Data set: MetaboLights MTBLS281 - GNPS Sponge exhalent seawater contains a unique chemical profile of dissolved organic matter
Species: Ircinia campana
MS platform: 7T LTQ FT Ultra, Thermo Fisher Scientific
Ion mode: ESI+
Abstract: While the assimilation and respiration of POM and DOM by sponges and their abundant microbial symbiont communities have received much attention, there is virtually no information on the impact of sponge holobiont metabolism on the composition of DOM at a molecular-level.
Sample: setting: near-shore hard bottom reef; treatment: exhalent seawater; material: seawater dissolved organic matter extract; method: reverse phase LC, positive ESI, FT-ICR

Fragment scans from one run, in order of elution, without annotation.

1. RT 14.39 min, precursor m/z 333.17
[245.073, 40]
[269.151, 116]
[273.025, 55]
[279.153, 31]
[287.086, 178]
[289.167, 49]
[297.076, 152]
[305.069, 49]
[314.290, 39]
[315.042, 999]
[316.128, 46]

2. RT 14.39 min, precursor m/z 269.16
[133.111, 68]
[134.964, 41]
[147.072, 99]
[163.050, 47]
[175.084, 41]
[179.049, 97]
[189.088, 138]
[191.077, 57]
[201.173, 151]
[205.104, 43]
[209.121, 72]
[219.111, 53]
[223.156, 76]
[225.162, 44]
[227.134, 59]
[233.140, 118]
[241.092, 72]
[251.058, 999]

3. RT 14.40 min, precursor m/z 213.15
[117.015, 56]
[119.140, 31]
[121.097, 39]
[124.866, 44]
[152.995, 67]
[157.092, 73]
[163.134, 122]
[167.063, 54]
[168.024, 31]
[168.980, 47]
[171.046, 98]
[177.087, 87]
[181.008, 72]
[184.972, 120]
[195.062, 999]
[195.949, 92]

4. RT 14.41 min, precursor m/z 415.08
[351.089, 126]
[353.186, 33]
[355.214, 40]
[369.167, 102]
[370.165, 41]
[371.214, 77]
[379.144, 117]
[387.216, 50]
[396.221, 151]
[397.055, 999]
[398.135, 55]

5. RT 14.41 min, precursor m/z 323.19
[235.011, 47]
[245.147, 62]
[259.055, 80]
[261.193, 35]
[263.157, 48]
[277.138, 114]
[278.088, 45]
[279.053, 38]
[281.184, 30]
[287.148, 114]
[291.232, 41]
[295.091, 60]
[305.086, 999]
[306.179, 44]

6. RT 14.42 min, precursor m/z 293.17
[205.028, 39]
[219.087, 58]
[229.192, 42]
[233.093, 69]
[235.141, 40]
[237.146, 33]
[247.140, 188]
[248.041, 72]
[249.155, 50]
[251.097, 39]
[257.181, 127]
[265.113, 172]
[275.066, 999]

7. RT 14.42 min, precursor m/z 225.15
[109.016, 42]
[136.876, 59]
[138.922, 56]
[149.112, 53]
[165.073, 188]
[167.071, 101]
[169.131, 71]
[179.105, 151]
[180.082, 40]
[181.033, 87]
[183.061, 110]
[184.052, 53]
[189.161, 112]
[195.118, 40]
[197.162, 188]
[206.068, 53]
[207.026, 999]
[208.258, 67]

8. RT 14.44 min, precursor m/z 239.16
[151.127, 47]
[161.131, 35]
[179.075, 99]
[181.014, 67]
[193.093, 121]
[195.138, 52]
[197.025, 140]
[203.065, 79]
[211.066, 83]
[221.071, 999]
[222.124, 56]

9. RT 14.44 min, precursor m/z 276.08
[192.180, 42]
[202.193, 74]
[204.226, 91]
[206.115, 41]
[216.247, 107]
[218.069, 41]
[230.110, 253]
[231.169, 145]
[232.179, 138]
[233.189, 48]
[234.196, 147]
[240.155, 46]
[244.071, 81]
[247.234, 114]
[248.108, 237]
[257.088, 132]
[258.066, 999]
[259.001, 130]

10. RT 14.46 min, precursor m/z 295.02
[130.995, 31]
[149.006, 32]
[159.058, 113]
[167.128, 65]
[221.006, 41]
[232.992, 42]
[235.058, 72]
[237.196, 33]
[248.172, 83]
[249.094, 167]
[250.044, 52]
[253.061, 47]
[259.058, 96]
[266.129, 44]
[267.124, 69]
[276.174, 261]
[277.093, 999]

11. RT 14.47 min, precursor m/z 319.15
[245.162, 61]
[255.129, 95]
[257.271, 36]
[259.079, 102]
[273.108, 182]
[275.174, 43]
[277.119, 78]
[283.105, 149]
[289.201, 32]
[291.234, 53]
[301.161, 999]

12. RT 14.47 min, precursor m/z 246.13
[137.993, 42]
[141.982, 999]
[145.931, 51]
[176.160, 89]
[184.055, 99]
[186.046, 169]
[188.074, 49]
[200.156, 140]
[202.214, 128]
[204.083, 855]
[210.051, 51]
[214.019, 261]
[215.077, 69]
[218.167, 244]
[219.095, 44]
[228.047, 783]
[229.051, 153]
[231.295, 51]

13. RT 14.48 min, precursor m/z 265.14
[137.046, 105]
[165.047, 39]
[177.018, 31]
[181.085, 31]
[201.236, 42]
[203.200, 35]
[205.020, 120]
[207.164, 30]
[209.188, 51]
[219.045, 191]
[221.087, 119]
[223.119, 73]
[229.061, 130]
[233.089, 32]
[235.099, 39]
[237.028, 177]
[247.058, 999]
[248.102, 44]

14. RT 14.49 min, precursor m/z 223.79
[121.016, 62]
[138.980, 130]
[145.122, 63]
[146.945, 59]
[163.033, 285]
[164.054, 83]
[165.016, 550]
[166.136, 70]
[177.014, 176]
[177.998, 105]
[180.974, 159]
[182.006, 72]
[183.002, 67]
[187.128, 106]
[195.159, 110]
[196.190, 56]
[205.094, 999]
[206.109, 524]

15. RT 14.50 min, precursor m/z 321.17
[233.013, 46]
[243.094, 49]
[245.245, 37]
[257.129, 67]
[259.109, 35]
[261.059, 84]
[265.034, 32]
[275.014, 189]
[277.140, 35]
[279.191, 47]
[285.104, 194]
[289.184, 41]
[293.152, 57]
[303.159, 999]
[304.090, 38]

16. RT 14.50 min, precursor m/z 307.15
[178.989, 96]
[229.136, 41]
[233.157, 34]
[243.239, 68]
[247.032, 58]
[249.190, 42]
[261.089, 142]
[263.195, 56]
[265.045, 48]
[271.154, 143]
[279.088, 80]
[288.150, 101]
[289.074, 999]
[289.981, 92]

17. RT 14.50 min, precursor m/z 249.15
[111.022, 34]
[174.979, 31]
[184.983, 67]
[187.112, 40]
[189.072, 100]
[191.050, 65]
[193.116, 31]
[203.107, 251]
[204.103, 34]
[205.243, 39]
[207.058, 132]
[213.203, 40]
[221.084, 113]
[231.022, 999]
[232.138, 61]
[234.136, 39]

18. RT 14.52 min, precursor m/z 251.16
[151.113, 31]
[163.062, 53]
[173.139, 34]
[177.023, 57]
[187.088, 33]
[191.108, 106]
[192.200, 40]
[193.029, 57]
[201.109, 43]
[205.076, 122]
[209.030, 86]
[215.251, 45]
[219.051, 36]
[222.985, 52]
[233.013, 999]
[234.113, 58]

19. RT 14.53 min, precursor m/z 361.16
[255.220, 34]
[257.208, 36]
[296.997, 64]
[300.956, 52]
[315.207, 207]
[316.049, 62]
[317.197, 67]
[325.092, 163]
[329.119, 35]
[333.055, 52]
[342.208, 143]
[343.125, 999]
[344.021, 101]

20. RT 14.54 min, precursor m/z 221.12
[84.991, 38]
[137.017, 188]
[161.022, 66]
[163.079, 100]
[165.002, 778]
[174.963, 116]
[176.975, 40]
[179.031, 118]
[193.033, 69]
[201.977, 36]
[203.021, 999]
[203.956, 34]

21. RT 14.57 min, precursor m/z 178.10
[82.923, 179]
[87.889, 44]
[96.953, 705]
[100.044, 60]
[106.957, 106]
[125.004, 999]
[136.066, 36]
[142.107, 291]
[150.036, 45]
[159.976, 39]
[161.075, 51]

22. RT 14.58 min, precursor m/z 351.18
[269.162, 44]
[287.150, 50]
[289.075, 67]
[297.069, 38]
[305.058, 128]
[306.138, 60]
[307.048, 34]
[315.094, 108]
[323.046, 56]
[332.177, 77]
[333.100, 999]
[334.043, 100]

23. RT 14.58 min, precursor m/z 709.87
[374.353, 62]
[542.024, 60]
[550.186, 97]
[647.196, 131]
[648.186, 139]
[650.138, 73]
[655.245, 68]
[656.442, 75]
[665.251, 116]
[666.112, 82]
[673.474, 104]
[674.424, 106]
[678.162, 60]
[691.058, 999]
[691.638, 227]
[692.160, 739]
[700.835, 66]
[701.449, 83]

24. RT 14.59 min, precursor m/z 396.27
[250.016, 32]
[260.245, 77]
[278.139, 110]
[288.270, 96]
[306.252, 538]
[324.306, 999]
[332.289, 34]
[333.005, 68]
[350.212, 257]
[351.241, 156]
[360.044, 35]
[361.092, 74]
[378.077, 269]
[379.062, 241]

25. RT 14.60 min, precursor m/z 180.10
[54.983, 51]
[69.019, 72]
[80.976, 83]
[82.932, 262]
[96.962, 874]
[100.059, 94]
[106.984, 164]
[108.958, 31]
[125.028, 999]
[137.960, 165]
[142.132, 360]
[144.009, 41]
[152.044, 77]
[162.037, 291]
[163.106, 69]

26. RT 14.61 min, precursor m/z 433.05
[243.284, 44]
[244.193, 183]
[269.162, 58]
[287.092, 85]
[288.005, 35]
[331.054, 57]
[345.140, 35]
[369.153, 81]
[371.196, 114]
[373.108, 45]
[387.118, 194]
[388.160, 49]
[389.096, 42]
[396.076, 65]
[397.115, 274]
[401.188, 50]
[414.253, 411]
[415.131, 999]

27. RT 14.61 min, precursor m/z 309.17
[199.110, 63]
[203.094, 31]
[225.032, 33]
[227.208, 45]
[231.057, 36]
[245.206, 32]
[249.011, 51]
[263.076, 164]
[265.059, 86]
[273.010, 139]
[277.107, 40]
[281.123, 153]
[290.181, 74]
[291.117, 999]
[292.060, 58]

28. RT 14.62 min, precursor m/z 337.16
[245.106, 31]
[259.119, 37]
[273.163, 68]
[275.276, 35]
[277.012, 67]
[291.137, 145]
[292.123, 50]
[293.145, 54]
[294.353, 32]
[295.123, 42]
[301.098, 129]
[309.082, 53]
[319.069, 999]
[319.846, 54]

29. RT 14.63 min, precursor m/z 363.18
[230.176, 46]
[299.201, 49]
[301.054, 38]
[302.999, 56]
[317.065, 190]
[319.198, 52]
[327.068, 148]
[335.134, 35]
[344.209, 102]
[345.086, 999]
[346.089, 48]

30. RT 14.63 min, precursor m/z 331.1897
[243.056, 31]
[257.268, 57]
[267.109, 93]
[269.190, 43]
[271.003, 62]
[275.179, 31]
[285.115, 226]
[286.181, 33]
[287.227, 89]
[295.093, 216]
[299.172, 42]
[303.265, 106]
[313.127, 999]
[314.188, 61]

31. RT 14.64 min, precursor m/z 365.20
[287.094, 31]
[291.121, 33]
[301.193, 71]
[303.204, 34]
[305.151, 44]
[319.173, 129]
[320.209, 62]
[329.132, 148]
[337.130, 45]
[346.263, 72]
[347.124, 999]
[348.129, 67]

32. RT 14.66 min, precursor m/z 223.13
[125.074, 102]
[145.021, 45]
[148.065, 53]
[149.134, 75]
[159.116, 46]
[163.098, 160]
[164.022, 66]
[165.014, 86]
[176.964, 302]
[178.982, 52]
[180.966, 164]
[187.008, 82]
[190.920, 46]
[192.113, 354]
[195.108, 64]
[205.037, 999]
[206.072, 65]
[223.128, 209]

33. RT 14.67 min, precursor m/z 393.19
[247.971, 38]
[305.257, 34]
[310.987, 34]
[329.076, 57]
[331.189, 47]
[333.010, 107]
[335.198, 35]
[336.999, 33]
[347.042, 133]
[348.093, 105]
[349.126, 82]
[357.019, 216]
[365.115, 56]
[375.112, 999]
[376.010, 65]

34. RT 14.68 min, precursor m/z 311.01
[119.073, 31]
[146.854, 57]
[164.947, 72]
[223.111, 33]
[225.137, 52]
[237.209, 31]
[247.167, 37]
[251.169, 88]
[265.010, 277]
[266.180, 41]
[266.976, 58]
[269.067, 59]
[274.945, 46]
[278.917, 35]
[283.134, 89]
[292.133, 126]
[293.072, 999]
[294.043, 43]

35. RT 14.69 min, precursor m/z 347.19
[174.130, 31]
[214.256, 59]
[269.030, 54]
[283.086, 64]
[285.254, 68]
[287.090, 72]
[301.075, 159]
[302.143, 36]
[303.044, 41]
[305.123, 33]
[311.131, 150]
[319.130, 61]
[328.233, 30]
[329.073, 999]
[330.068, 73]

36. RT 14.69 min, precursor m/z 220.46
[137.125, 55]
[149.984, 50]
[161.037, 75]
[163.102, 63]
[164.068, 78]
[165.006, 156]
[174.131, 200]
[175.049, 101]
[175.890, 66]
[176.999, 112]
[178.016, 292]
[178.935, 137]
[187.966, 68]
[192.068, 231]
[192.985, 172]
[202.081, 999]
[202.990, 606]
[204.246, 45]

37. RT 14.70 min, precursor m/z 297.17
[222.991, 33]
[233.028, 38]
[235.049, 47]
[237.148, 86]
[240.956, 42]
[251.020, 145]
[251.926, 64]
[253.202, 48]
[255.121, 75]
[261.153, 175]
[265.031, 38]
[269.022, 118]
[278.216, 40]
[279.044, 999]
[280.191, 73]

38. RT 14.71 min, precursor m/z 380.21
[116.046, 118]
[118.941, 94]
[190.064, 169]
[220.087, 38]
[234.047, 243]
[276.115, 999]
[294.237, 34]
[298.007, 57]
[317.135, 101]
[334.124, 105]
[335.003, 185]
[338.053, 549]
[344.148, 98]
[345.002, 109]
[352.113, 70]
[361.655, 32]
[362.172, 646]
[363.166, 346]

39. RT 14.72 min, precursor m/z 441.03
[353.106, 39]
[359.013, 42]
[363.203, 31]
[363.878, 31]
[367.314, 33]
[377.089, 144]
[377.951, 33]
[379.227, 64]
[381.252, 55]
[384.313, 36]
[394.212, 71]
[395.078, 249]
[396.272, 125]
[397.303, 70]
[404.053, 68]
[405.036, 160]
[422.209, 327]
[423.167, 999]

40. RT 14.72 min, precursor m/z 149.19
[81.084, 41]
[92.938, 411]
[104.979, 121]
[106.962, 913]
[107.895, 548]
[118.926, 41]
[120.971, 999]
[131.047, 757]
[132.972, 80]

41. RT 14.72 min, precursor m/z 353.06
[289.079, 45]
[290.840, 40]
[293.155, 51]
[307.015, 151]
[308.172, 65]
[309.234, 40]
[310.097, 183]
[311.086, 52]
[317.019, 153]
[325.199, 52]
[334.112, 210]
[335.122, 999]
[336.122, 54]

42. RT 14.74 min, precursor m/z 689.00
[466.120, 68]
[498.675, 74]
[522.242, 69]
[559.814, 78]
[579.340, 66]
[589.097, 78]
[609.133, 151]
[616.241, 110]
[619.469, 91]
[625.259, 99]
[626.385, 108]
[627.134, 122]
[652.492, 190]
[653.240, 208]
[669.687, 105]
[670.238, 741]
[671.196, 999]
[679.045, 112]

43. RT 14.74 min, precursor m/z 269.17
[175.205, 31]
[181.000, 39]
[195.070, 36]
[201.072, 66]
[208.981, 108]
[210.993, 31]
[223.061, 132]
[225.087, 39]
[226.042, 30]
[227.086, 59]
[233.101, 134]
[237.104, 37]
[241.188, 118]
[251.051, 999]
[252.115, 71]

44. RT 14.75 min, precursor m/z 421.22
[293.096, 89]
[343.022, 30]
[357.078, 88]
[359.256, 76]
[361.179, 95]
[367.123, 33]
[375.175, 174]
[376.138, 96]
[377.109, 73]
[385.157, 141]
[393.132, 56]
[403.056, 999]
[404.141, 95]

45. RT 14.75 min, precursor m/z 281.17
[167.116, 31]
[209.227, 45]
[217.185, 42]
[221.186, 122]
[225.072, 34]
[235.095, 126]
[239.074, 91]
[245.083, 171]
[249.101, 40]
[253.216, 133]
[263.031, 999]
[263.962, 59]

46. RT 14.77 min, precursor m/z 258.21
[138.176, 39]
[184.111, 68]
[198.128, 94]
[199.167, 59]
[212.167, 138]
[213.161, 214]
[214.091, 79]
[214.977, 57]
[216.059, 169]
[217.143, 97]
[222.922, 39]
[227.978, 35]
[230.211, 245]
[231.049, 85]
[240.106, 999]
[241.071, 494]
[243.203, 80]
[244.199, 93]

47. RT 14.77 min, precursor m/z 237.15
[121.038, 58]
[149.047, 70]
[150.956, 69]
[152.901, 56]
[159.067, 501]
[161.149, 62]
[163.038, 65]
[173.139, 87]
[174.995, 46]
[177.078, 292]
[179.174, 66]
[181.056, 151]
[191.074, 352]
[191.959, 48]
[195.023, 171]
[200.999, 95]
[209.178, 141]
[219.119, 999]

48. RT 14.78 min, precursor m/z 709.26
[392.198, 38]
[473.268, 42]
[504.064, 37]
[541.344, 40]
[566.046, 60]
[576.129, 43]
[627.464, 55]
[629.199, 36]
[651.197, 35]
[655.226, 50]
[664.145, 66]
[665.229, 173]
[673.136, 365]
[677.268, 307]
[690.403, 46]
[691.209, 999]
[692.100, 125]
[700.134, 73]

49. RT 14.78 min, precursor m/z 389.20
[283.173, 32]
[325.128, 54]
[327.329, 35]
[329.165, 79]
[343.131, 175]
[344.131, 37]
[345.070, 91]
[346.944, 37]
[353.134, 164]
[359.200, 33]
[361.137, 71]
[371.062, 999]
[372.111, 58]

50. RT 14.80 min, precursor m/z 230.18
[212.087, 124]
[213.059, 999]

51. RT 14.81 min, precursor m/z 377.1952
[299.185, 39]
[313.098, 64]
[315.142, 42]
[317.101, 48]
[323.001, 46]
[331.107, 134]
[332.116, 53]
[333.071, 47]
[341.138, 179]
[358.271, 127]
[359.097, 999]
[360.074, 55]

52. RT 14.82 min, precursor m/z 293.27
[219.168, 639]
[220.185, 999]
[233.196, 30]
[247.099, 62]
[257.182, 52]
[265.080, 69]
[275.004, 410]
[276.104, 30]

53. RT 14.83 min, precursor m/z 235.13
[147.125, 51]
[161.006, 55]
[165.068, 41]
[171.035, 38]
[173.138, 35]
[175.164, 112]
[177.062, 68]
[179.107, 179]
[189.136, 231]
[191.180, 59]
[192.048, 45]
[193.117, 140]
[199.171, 41]
[205.084, 294]
[207.069, 125]
[217.028, 999]
[218.116, 34]
[235.130, 330]

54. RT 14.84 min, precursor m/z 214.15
[113.953, 32]
[138.156, 31]
[154.043, 45]
[155.050, 44]
[158.064, 68]
[168.163, 68]
[169.133, 51]
[170.055, 48]
[172.021, 51]
[172.879, 148]
[178.166, 89]
[186.137, 100]
[196.037, 999]
[197.049, 466]

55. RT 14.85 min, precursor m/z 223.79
[108.990, 61]
[148.104, 48]
[149.120, 57]
[162.997, 151]
[164.049, 81]
[164.954, 98]
[167.132, 44]
[177.095, 169]
[178.180, 58]
[180.043, 59]
[181.069, 117]
[182.055, 48]
[183.022, 59]
[187.078, 43]
[195.167, 102]
[196.079, 52]
[205.090, 999]
[205.996, 490]

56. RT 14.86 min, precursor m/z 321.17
[221.073, 40]
[229.164, 32]
[243.043, 50]
[247.153, 39]
[249.041, 62]
[257.320, 55]
[261.062, 82]
[265.164, 43]
[275.086, 185]
[277.083, 55]
[279.157, 49]
[285.138, 120]
[289.180, 70]
[293.076, 86]
[303.085, 999]

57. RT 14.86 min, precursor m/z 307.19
[179.083, 38]
[231.153, 33]
[243.186, 38]
[245.152, 31]
[247.046, 71]
[248.974, 44]
[259.226, 31]
[260.968, 244]
[262.210, 30]
[263.147, 63]
[271.077, 157]
[275.068, 45]
[279.118, 72]
[288.134, 58]
[289.129, 999]
[290.151, 44]

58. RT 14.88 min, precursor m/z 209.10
[148.994, 999]
[158.093, 144]
[163.013, 499]
[181.038, 41]
[190.972, 572]

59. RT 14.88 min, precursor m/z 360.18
[235.125, 35]
[296.199, 61]
[299.061, 40]
[300.109, 69]
[301.365, 37]
[313.035, 38]
[314.150, 89]
[315.032, 147]
[316.206, 49]
[318.243, 49]
[323.103, 49]
[324.100, 91]
[324.985, 61]
[328.020, 39]
[332.158, 122]
[341.141, 225]
[342.055, 999]
[343.005, 202]

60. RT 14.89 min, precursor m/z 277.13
[189.105, 58]
[202.933, 664]
[213.209, 52]
[217.027, 109]
[218.216, 52]
[219.070, 32]
[221.138, 33]
[230.901, 522]
[233.119, 92]
[235.196, 164]
[241.116, 101]
[247.214, 35]
[249.028, 112]
[259.142, 999]
[260.078, 82]
[277.132, 137]

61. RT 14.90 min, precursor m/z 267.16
[187.142, 32]
[189.017, 44]
[197.121, 30]
[203.106, 63]
[205.234, 48]
[207.254, 88]
[209.060, 73]
[211.098, 42]
[221.018, 125]
[223.101, 55]
[224.998, 42]
[231.082, 176]
[239.150, 73]
[249.039, 999]
[251.879, 32]

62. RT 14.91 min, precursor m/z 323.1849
[217.180, 33]
[259.134, 78]
[261.114, 48]
[263.087, 78]
[269.132, 41]
[277.121, 166]
[281.175, 42]
[287.129, 154]
[290.974, 41]
[295.204, 65]
[305.053, 999]
[306.093, 39]

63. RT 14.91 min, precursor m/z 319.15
[191.070, 34]
[241.205, 35]
[245.040, 87]
[255.128, 39]
[259.133, 63]
[261.210, 66]
[273.100, 133]
[283.126, 128]
[291.158, 42]
[301.061, 999]

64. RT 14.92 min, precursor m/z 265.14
[149.000, 31]
[173.151, 34]
[177.057, 34]
[201.067, 71]
[203.029, 45]
[205.190, 93]
[219.105, 234]
[219.963, 55]
[221.109, 77]
[223.108, 89]
[229.196, 100]
[233.164, 35]
[237.220, 247]
[247.122, 999]
[248.022, 58]

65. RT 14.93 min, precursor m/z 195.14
[121.052, 131]
[135.060, 121]
[136.985, 154]
[149.038, 113]
[152.986, 69]
[159.067, 58]
[166.979, 41]
[176.998, 999]

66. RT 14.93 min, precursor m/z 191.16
[101.073, 59]
[114.927, 927]
[116.975, 38]
[121.043, 40]
[131.146, 31]
[133.003, 68]
[135.063, 30]
[147.127, 47]
[149.119, 252]
[150.043, 344]
[163.008, 338]
[173.048, 999]
[174.059, 46]
[175.086, 85]
[176.145, 33]

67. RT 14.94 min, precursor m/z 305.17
[227.079, 37]
[231.020, 50]
[241.107, 47]
[245.030, 120]
[247.071, 49]
[249.155, 36]
[251.230, 33]
[259.062, 146]
[261.111, 55]
[263.118, 58]
[269.141, 119]
[277.070, 68]
[287.128, 999]
[288.083, 70]

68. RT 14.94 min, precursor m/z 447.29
[320.001, 31]
[331.262, 82]
[365.161, 41]
[382.998, 101]
[387.127, 47]
[389.319, 139]
[390.153, 44]
[393.077, 74]
[401.142, 159]
[402.026, 55]
[403.266, 63]
[404.092, 54]
[411.210, 227]
[412.128, 39]
[428.265, 40]
[429.102, 999]
[430.142, 193]

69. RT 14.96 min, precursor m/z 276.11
[164.083, 56]
[188.097, 35]
[190.131, 37]
[190.891, 37]
[201.926, 38]
[205.887, 34]
[216.201, 108]
[230.039, 202]
[231.059, 126]
[232.111, 81]
[233.184, 68]
[234.098, 98]
[247.134, 44]
[248.111, 175]
[257.182, 43]
[258.132, 999]
[259.046, 773]
[261.075, 38]

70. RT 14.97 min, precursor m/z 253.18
[124.974, 36]
[149.165, 42]
[175.042, 37]
[189.120, 39]
[192.995, 84]
[195.034, 51]
[197.149, 91]
[203.109, 42]
[207.044, 156]
[217.100, 99]
[225.130, 88]
[235.105, 999]
[236.108, 63]

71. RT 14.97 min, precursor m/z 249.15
[120.984, 35]
[154.993, 33]
[173.189, 30]
[175.160, 45]
[189.110, 144]
[191.015, 71]
[193.107, 47]
[203.018, 170]
[204.199, 41]
[205.121, 68]
[207.250, 82]
[213.043, 74]
[221.163, 130]
[231.077, 999]
[231.996, 84]

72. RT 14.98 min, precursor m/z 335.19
[243.026, 34]
[246.991, 35]
[259.271, 34]
[261.187, 31]
[271.043, 57]
[275.048, 85]
[277.114, 46]
[281.141, 83]
[289.077, 158]
[293.141, 36]
[298.990, 158]
[307.070, 55]
[317.113, 999]

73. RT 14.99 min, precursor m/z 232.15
[190.014, 81]
[204.055, 59]
[214.093, 175]
[215.085, 999]

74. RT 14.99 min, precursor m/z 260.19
[156.088, 366]
[160.968, 72]
[173.960, 55]
[178.015, 65]
[200.072, 128]
[201.075, 192]
[204.206, 72]
[214.172, 196]
[215.121, 307]
[216.013, 135]
[217.147, 83]
[218.114, 366]
[219.116, 113]
[232.163, 289]
[233.099, 72]
[242.031, 999]
[243.055, 192]
[246.054, 190]
